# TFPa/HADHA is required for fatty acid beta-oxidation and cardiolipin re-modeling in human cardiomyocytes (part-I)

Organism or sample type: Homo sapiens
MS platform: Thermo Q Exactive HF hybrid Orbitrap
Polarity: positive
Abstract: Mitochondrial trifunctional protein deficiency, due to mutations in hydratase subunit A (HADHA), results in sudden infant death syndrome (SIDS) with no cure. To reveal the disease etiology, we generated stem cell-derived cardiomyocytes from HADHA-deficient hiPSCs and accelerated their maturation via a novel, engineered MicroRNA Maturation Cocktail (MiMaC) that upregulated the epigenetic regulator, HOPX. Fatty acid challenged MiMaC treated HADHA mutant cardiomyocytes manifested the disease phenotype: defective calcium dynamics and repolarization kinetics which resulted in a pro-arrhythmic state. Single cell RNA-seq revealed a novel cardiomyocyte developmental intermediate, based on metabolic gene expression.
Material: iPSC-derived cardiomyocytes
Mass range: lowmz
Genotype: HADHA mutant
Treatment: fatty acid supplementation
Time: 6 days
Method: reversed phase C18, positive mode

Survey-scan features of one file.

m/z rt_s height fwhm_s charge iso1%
124.0870 272 3.8e5 59 - -
464.3732 272 2.3e5 6 - -
886.5088 272 2.0e5 7 - -
196.1591 272 1.7e5 6 - -
828.5512 272 1.9e6 7 1 48
690.5438 272 4.0e5 4 1 46
385.3463 272 2.5e5 4 1 22
201.6386 272 2.0e5 7 - -
888.5662 272 1.9e5 3 - -
247.1665 272 1.8e5 6 - -
132.1382 273 5.3e5 17 - -
573.5355 273 4.8e5 5 1 46
905.5934 273 4.0e5 5 - -
445.3672 273 3.5e5 4 - -
909.5465 273 3.5e5 4 1 58
628.5375 273 3.1e5 5 - -
350.2541 273 2.7e5 24 - -
158.1539 273 1.6e5 5 - -
850.2512 274 6.6e5 3 1 75
1181.7516 274 5.1e5 4 1 82
862.5075 274 1.8e5 2 - -
804.5514 274 1.9e6 4 1 47
768.5536 274 1.5e6 4 1 57
469.3650 274 7.5e5 3 1 22
627.5350 274 7.1e5 5 - -
188.0547 274 3.6e5 23 - -
765.6117 274 2.1e5 3 - -
511.4723 274 2.1e5 4 - -
380.2793 274 1.3e6 23 - -
819.5123 274 7.9e5 2 1 40
279.1517 274 4.2e5 4 - -
195.6387 274 2.3e5 3 - -
611.5401 274 1.8e5 3 - -
820.6053 275 2.6e5 2 - -
740.5606 275 4.5e5 3 - -
871.5700 275 3.0e5 3 - -
765.5611 275 2.9e5 3 - -
714.5423 275 1.6e5 2 - -
718.5381 276 1.8e6 4 1 27
752.5206 276 1.2e6 4 1 49
738.5087 276 1.1e6 3 1 41
856.5820 276 3.1e5 3 - -
793.5445 276 2.7e5 6 - -
198.1766 276 2.4e5 4 - -
181.3860 276 2.4e5 5 - -
343.2858 276 4.8e5 4 - -
834.5892 276 3.6e5 5 - -
182.6311 276 3.5e5 4 - -
722.5479 276 3.3e5 3 - -
1076.8413 277 9.8e5 4 1 72
1065.8486 277 4.2e5 3 2 94
742.5360 277 3.5e5 2 - -
698.4709 277 7.3e5 4 - -
736.5826 277 4.5e5 3 - -
709.7476 277 3.6e5 4 - -
189.3859 277 2.2e5 9 - -
681.3228 278 6.1e5 3 - -
726.9344 278 5.7e5 3 - -
182.6359 278 2.2e5 4 - -
176.1460 278 1.5e6 5 - -
124.9998 278 9.2e5 4 - -
176.3917 278 5.4e5 5 - -
189.1348 278 5.2e5 8 - -
219.0473 278 5.0e5 3 - -
698.4911 278 4.1e5 3 - -
795.5719 278 4.0e5 5 - -
189.1401 278 3.0e5 9 - -
744.5539 278 2.1e6 4 1 42
1077.3404 278 1.0e6 4 2 68
1066.8519 278 4.4e5 4 - -
1103.8282 278 3.9e5 4 - -
233.1119 278 3.5e5 3 - -
721.5866 278 3.2e5 4 - -
189.3906 278 1.9e5 6 - -
723.0494 279 3.9e5 4 - -
160.0226 279 3.6e5 2 - -
158.0231 279 1.7e5 3 - -
728.5678 279 3.0e5 5 - -
750.5636 280 2.0e6 3 - -
601.5185 280 1.6e6 4 1 45
878.5760 280 1.2e6 4 1 43
726.0602 280 1.0e6 6 - -
861.5501 280 6.2e5 3 1 49
746.5569 280 2.5e5 3 - -
883.5299 280 2.8e5 3 - -
350.2542 280 2.1e5 5 - -
214.1012 280 6.7e5 6 - -
752.0452 280 1.9e5 3 - -
551.5031 281 4.4e5 4 1 50
756.4730 281 2.7e5 2 - -
811.5330 281 1.8e5 3 - -
928.5889 281 1.7e5 2 - -
121.0284 281 1.6e5 4 - -
828.5523 281 1.5e6 3 1 50
804.5512 281 1.3e6 3 1 44
187.0575 281 3.9e5 8 - -
727.0373 281 2.8e5 3 - -
214.1013 282 7.8e5 5 - -
216.0947 282 6.1e5 7 - -
210.3132 282 1.9e5 2 - -
226.2166 282 1.9e5 3 - -
224.2006 282 1.8e5 4 - -
265.1435 282 1.8e5 2 - -
201.6387 282 2.6e5 4 - -
742.5339 282 2.5e5 4 - -
653.5499 283 8.7e5 4 - -
718.5376 283 6.7e5 4 1 46
367.2672 283 4.7e5 10 - -
729.0215 283 4.0e5 3 - -
913.5787 283 3.5e5 2 - -
195.1573 283 3.3e5 4 - -
717.5287 283 3.2e5 3 2 118
744.4936 283 2.9e5 3 - -
684.1473 283 2.3e5 1 - -
786.4774 283 2.2e5 2 - -
930.6059 283 9.8e5 3 1 53
325.2203 283 7.0e5 8 - -
752.5757 283 6.6e5 5 - -
177.1373 283 1.7e5 3 - -
176.6361 284 2.0e6 4 - -
176.8819 284 1.2e6 4 - -
176.8868 284 7.9e5 4 - -
437.3454 284 3.8e5 5 - -
762.6014 284 3.4e5 4 - -
842.5897 284 2.7e5 2 - -
177.1330 284 2.5e5 3 - -
935.5609 284 2.4e5 2 - -
187.0615 284 5.4e5 9 - -
182.3943 284 7.8e5 3 - -
236.0737 284 6.4e5 7 - -
340.2929 284 6.2e5 4 - -
654.5537 284 3.9e5 3 - -
492.4048 284 3.6e5 5 - -
797.5310 284 3.4e5 2 - -
701.3896 284 3.2e5 2 - -
419.3156 284 3.1e5 3 - -
371.2403 284 2.9e5 3 - -
495.4888 284 2.6e5 4 - -
573.5349 284 1.9e5 5 - -
751.5721 285 1.6e6 5 - -
156.1131 285 1.6e6 6 - -
740.5218 285 1.3e6 4 1 45
716.5648 285 9.6e5 3 1 40
365.3048 285 9.3e5 4 1 15
801.5641 285 7.4e5 3 - -
794.5671 285 5.9e5 4 1 57
740.5584 285 5.9e5 5 - -
678.5431 285 5.8e5 3 - -
786.5318 285 5.4e5 6 - -
191.0702 285 5.0e5 7 - -
823.5458 285 5.0e5 2 - -
182.3994 285 5.0e5 4 - -
746.5107 285 4.5e5 3 - -
772.5280 285 4.4e5 5 1 38
393.2900 285 4.3e5 5 - -
798.5624 285 4.2e5 2 - -
738.5487 285 4.0e5 2 - -
816.5889 285 4.0e5 3 - -
182.6452 285 3.5e5 3 - -
436.3418 285 1.0e6 8 - -
812.5450 285 1.0e6 5 1 66
818.5906 285 9.2e5 5 1 70
858.5259 285 8.4e5 3 - -
714.5072 285 6.8e5 3 - -
129.1021 285 5.6e5 10 - -
200.0738 285 4.2e5 8 - -
747.6009 285 4.1e5 3 - -
744.5539 286 1.3e6 5 1 45
688.4914 286 1.2e6 2 1 41
236.1675 286 9.7e5 7 - -
715.5093 286 5.2e5 2 - -
188.0546 286 4.1e5 5 - -
885.5487 286 3.3e5 2 - -
752.5212 286 3.0e5 2 - -
167.0338 286 2.8e5 7 - -
208.1429 286 2.0e5 2 - -
380.2793 286 9.5e5 9 1 38
206.0892 286 7.4e5 10 - -
413.2661 286 5.8e5 3 - -
352.2483 286 4.9e5 7 - -
727.1363 286 3.8e5 3 - -
144.1746 286 5.0e5 11 - -
300.1444 287 5.4e5 10 - -
587.5508 287 5.2e5 2 - -
742.5735 287 3.9e5 5 - -
183.3857 287 2.1e6 5 - -
770.5697 287 1.5e6 8 1 41
183.3909 287 1.3e6 5 - -
478.3890 287 1.1e6 9 1 36
209.0808 287 7.1e5 6 - -
882.5964 287 6.5e5 3 - -
863.5640 288 2.0e6 4 - -
226.1435 288 8.0e5 3 - -
156.8807 288 7.0e5 4 - -
583.3235 288 5.7e5 2 - -
226.1504 288 4.8e5 2 - -
226.3947 288 4.1e5 3 - -
708.9305 288 4.0e5 3 - -
214.0740 288 4.0e5 2 - -
156.8845 288 3.9e5 3 - -
603.2929 288 3.7e5 2 - -
157.1318 288 2.9e5 3 - -
341.3054 288 2.2e5 3 - -
157.1351 288 2.0e5 2 - -
221.8877 288 1.9e5 2 - -
750.5653 288 1.0e6 3 - -
216.0951 288 6.4e5 3 - -
932.6177 288 4.8e5 3 - -
447.3837 288 4.4e5 4 - -
630.5442 289 1.1e6 4 - -
864.5690 289 8.0e5 5 - -
717.5892 289 7.1e5 3 - -
605.5417 289 5.3e5 3 - -
226.4006 289 1.9e5 3 - -
930.6050 290 1.9e6 4 1 65
788.6053 290 1.0e6 3 - -
776.6032 290 9.6e5 3 - -
124.9998 290 9.6e5 4 - -
551.5038 290 9.2e5 4 - -
756.4848 291 1.0e6 2 - -
810.0228 291 1.0e6 3 - -
913.5777 291 7.3e5 3 - -
653.5511 291 1.3e6 4 1 62
777.5887 291 5.8e5 2 - -
782.1742 291 3.7e5 4 - -
757.4439 291 3.6e5 2 - -
782.9693 292 5.6e5 3 - -
740.5585 292 6.6e5 7 - -
279.1508 292 2.2e5 3 - -
755.5400 293 1.2e6 4 - -
700.5727 293 9.7e5 3 1 65
209.0807 293 4.8e5 3 - -
751.5374 293 4.6e5 5 - -
202.3992 294 1.1e6 4 - -
324.2168 294 8.3e5 3 - -
575.5510 294 7.9e5 3 - -
720.5528 294 1.2e6 3 1 57
202.3932 295 1.7e6 5 - -
809.6578 295 9.6e5 2 - -
202.6445 295 4.4e5 4 - -
790.5746 295 1.9e6 4 1 50
719.5963 295 1.4e6 3 - -
733.6775 295 1.1e6 2 - -
752.8548 295 1.1e6 4 - -
304.2129 295 1.0e6 8 - -
190.1455 295 9.0e5 3 - -
579.5265 295 7.0e5 3 - -
763.5824 295 3.5e5 2 - -
758.1897 296 5.6e5 2 - -
734.6254 296 2.9e5 3 - -
769.5604 297 1.6e6 3 2 123
690.5068 297 1.2e6 4 - -
741.5632 297 2.8e5 6 - -
749.6167 297 6.8e5 3 - -
781.0522 298 4.2e5 3 - -
770.5683 298 2.1e6 5 1 48
690.5434 298 1.6e6 4 1 54
783.0699 298 5.1e5 2 - -
536.1654 298 3.3e5 3 - -
429.3722 298 3.1e5 2 - -
794.0607 298 1.9e5 5 - -
816.5907 299 1.0e6 4 1 60
216.0951 299 6.4e5 3 - -
236.0738 299 6.4e5 10 - -
807.0685 300 6.0e5 3 - -
812.1312 300 4.6e5 4 - -
233.1119 300 4.3e5 5 - -
282.2791 300 1.8e5 16 - -
185.1275 300 1.7e5 3 - -
754.5363 300 6.8e5 4 1 64
842.6286 300 5.4e5 3 1 60
822.5401 300 4.1e5 3 - -
304.2145 300 3.7e5 5 - -
279.1524 300 2.9e5 5 - -
196.3992 301 1.4e6 4 - -
795.5746 301 9.6e5 4 2 84
762.5015 301 8.0e5 3 - -
132.1382 301 4.9e5 8 - -
774.5430 301 4.8e5 2 - -
604.5376 301 3.5e5 6 - -
196.6497 301 3.2e5 4 - -
130.1613 301 2.6e5 8 - -
706.5383 301 1.8e5 5 - -
185.1317 301 1.6e5 2 - -
735.5627 301 7.4e5 4 - -
743.5770 301 5.0e5 3 - -
283.2744 301 2.0e5 7 - -
732.5929 301 1.9e5 4 - -
183.1396 301 1.6e5 4 - -
747.6044 302 7.7e5 2 1 49
736.5277 302 7.1e5 3 1 38
758.4883 302 6.5e5 4 - -
691.5107 302 5.4e5 3 - -
911.5615 302 4.3e5 4 - -
413.2662 302 4.1e5 2 - -
531.4859 302 2.7e5 2 - -
596.6083 303 1.7e6 3 1 44
610.6243 303 8.0e5 3 - -
890.5828 303 7.8e5 4 1 18
554.5618 303 6.4e5 3 1 42
924.2693 303 4.5e5 2 1 76
731.6059 303 4.1e5 5 - -
822.5995 303 3.1e5 3 - -
856.5802 303 2.6e5 5 - -
798.5916 303 2.6e5 4 - -
202.3938 303 2.0e5 3 - -
788.5162 303 1.8e6 4 1 51
281.1649 303 5.8e5 3 - -
758.6340 303 5.6e5 3 - -
341.3051 303 5.0e5 4 - -
704.5788 303 3.1e5 2 - -
160.0228 303 4.3e5 2 - -
121.0283 303 2.4e5 5 - -
219.0473 304 5.2e5 2 - -
777.5636 304 3.2e5 4 - -
124.0869 304 3.2e5 3 - -
170.0963 304 2.9e5 8 - -
889.5796 304 1.2e6 7 - -
625.5186 304 4.3e5 3 - -
191.6398 305 2.0e6 4 - -
789.5576 305 1.4e6 4 - -
788.5969 305 1.2e6 5 - -
191.6454 305 1.1e6 4 - -
191.8907 305 9.6e5 4 - -
191.6312 305 9.4e5 4 - -
191.6364 305 8.7e5 4 - -
191.8961 305 5.7e5 3 - -
339.2892 305 5.7e5 4 - -
196.6443 305 4.8e5 4 - -
191.8819 305 4.7e5 3 - -
191.8870 305 4.6e5 3 - -
192.1382 305 4.5e5 2 - -
778.5677 305 4.4e5 3 - -
186.6393 305 2.5e5 3 - -
790.6695 305 2.0e5 4 - -
794.5596 305 1.0e6 4 - -
230.1400 305 4.7e5 3 - -
796.0756 305 4.1e5 3 - -
186.6436 305 2.0e5 3 - -
784.6510 306 1.9e6 4 - -
749.5755 306 5.2e5 4 - -
784.7168 306 3.7e5 4 - -
822.5399 306 2.8e5 4 - -
129.1021 306 4.9e5 10 - -
191.0702 307 6.5e5 4 - -
747.5378 307 5.9e5 5 - -
770.5092 307 4.2e5 3 - -
166.0975 307 3.5e5 6 - -
758.4189 307 3.2e5 4 - -
698.5118 307 1.6e6 2 1 37
718.5292 307 9.2e5 4 - -
772.5477 307 8.9e5 4 1 64
1052.7079 307 8.8e5 3 1 46
156.1130 307 8.6e5 17 - -
209.0807 307 8.3e5 4 - -
436.3420 307 6.1e5 7 1 28
864.5732 307 4.5e5 3 - -
762.5286 307 4.0e5 4 - -
873.5828 307 3.9e5 2 - -
800.5799 307 2.0e5 3 - -
517.4848 307 1.1e6 3 1 39
478.3888 307 1.0e6 8 1 35
932.6207 307 1.0e6 3 1 50
836.5414 307 9.3e5 5 1 58
655.5659 307 7.8e5 4 - -
828.6228 307 1.9e5 9 - -
203.6366 307 1.6e5 3 - -
158.0232 307 1.6e5 6 - -
198.1437 308 1.1e6 4 2 14
198.1496 308 7.1e5 4 - -
198.3946 308 5.7e5 4 - -
304.2128 308 5.7e5 3 - -
777.5508 308 4.0e5 4 - -
198.4003 308 4.0e5 4 - -
915.5948 308 1.9e5 4 - -
236.1675 308 6.0e5 8 - -
242.1206 309 2.8e5 13 - -
393.2900 309 2.5e5 7 - -
764.5203 309 8.4e5 4 1 44
300.1444 309 4.8e5 9 - -
367.2672 309 4.6e5 7 - -
202.8972 309 4.6e5 4 - -
381.2828 309 2.6e5 12 - -
202.6463 309 9.9e5 4 - -
202.6523 309 5.9e5 4 - -
352.2482 309 3.8e5 3 - -
202.9030 309 3.3e5 2 - -
167.0339 309 3.1e5 4 - -
152.0472 309 3.0e5 8 - -
185.6314 309 2.5e5 3 - -
737.5302 309 1.8e5 3 - -
819.5701 309 1.8e5 2 - -
796.5220 310 3.8e5 4 - -
492.4047 310 3.1e5 3 - -
447.3467 310 1.7e5 7 - -
135.0837 310 4.7e5 18 - -
304.2081 310 3.9e5 3 - -
187.0574 310 2.7e5 13 - -
214.0702 310 2.1e5 4 - -
366.2637 311 2.1e6 15 - -
